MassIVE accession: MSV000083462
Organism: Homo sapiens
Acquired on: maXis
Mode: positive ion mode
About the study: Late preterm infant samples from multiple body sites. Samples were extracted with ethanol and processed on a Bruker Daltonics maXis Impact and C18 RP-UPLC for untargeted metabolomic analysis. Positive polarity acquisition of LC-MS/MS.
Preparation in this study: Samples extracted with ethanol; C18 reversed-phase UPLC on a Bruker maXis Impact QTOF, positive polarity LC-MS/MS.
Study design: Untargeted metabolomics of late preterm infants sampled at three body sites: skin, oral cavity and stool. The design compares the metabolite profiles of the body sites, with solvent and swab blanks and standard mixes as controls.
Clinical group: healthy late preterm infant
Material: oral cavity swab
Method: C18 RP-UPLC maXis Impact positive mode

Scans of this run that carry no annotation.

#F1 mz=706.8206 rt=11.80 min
main peaks: 365.136, 366.139, 706.820
other peaks: 117.092, 380.246, 389.250, 438.286, 447.292, 467.307, 496.334

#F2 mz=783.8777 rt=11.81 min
main peaks: 783.879
other peaks: 380.249, 389.253, 409.268, 438.294, 467.308, 467.809, 496.330, 525.354, 583.392

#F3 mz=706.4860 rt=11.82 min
main peaks: 365.136, 706.487
other peaks: 366.140, 389.252, 409.267, 438.289, 447.291, 467.309, 496.330, 679.461

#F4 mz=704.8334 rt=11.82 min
main peaks: 365.136, 366.140, 447.294, 467.311, 505.335
other peaks: 389.251, 409.268, 438.292, 496.332, 621.420

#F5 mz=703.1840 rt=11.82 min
main peaks: 117.091, 365.137, 389.252, 409.266, 438.288, 447.293, 467.312, 496.330, 505.336, 563.375

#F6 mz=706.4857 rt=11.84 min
main peaks: 365.135, 706.486
other peaks: 366.141, 389.250, 409.270, 438.291, 447.292, 467.310, 505.335, 679.459

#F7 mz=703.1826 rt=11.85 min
main peaks: 365.136, 380.248, 409.268, 438.288, 447.292, 467.311, 496.332, 505.335, 621.418, 679.461

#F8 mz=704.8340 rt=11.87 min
main peaks: 117.091, 365.136, 389.253, 409.267, 438.288, 447.293, 467.309, 496.330, 505.334, 679.460

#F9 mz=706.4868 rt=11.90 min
main peaks: 365.137, 706.486
other peaks: 380.245, 409.268, 438.289, 447.293, 467.311, 496.332, 621.421, 679.461

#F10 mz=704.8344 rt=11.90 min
main peaks: 365.136, 389.251, 409.267, 438.287, 447.294, 467.307, 496.330, 505.335, 621.417, 679.458

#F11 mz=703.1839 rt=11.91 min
main peaks: 365.135, 380.247, 389.250, 409.267, 438.287, 447.291, 467.310, 496.331, 563.375, 679.459

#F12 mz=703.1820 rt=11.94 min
main peaks: 365.137, 389.252, 409.268, 438.289, 447.292, 467.311, 496.330, 505.331, 563.376, 679.461
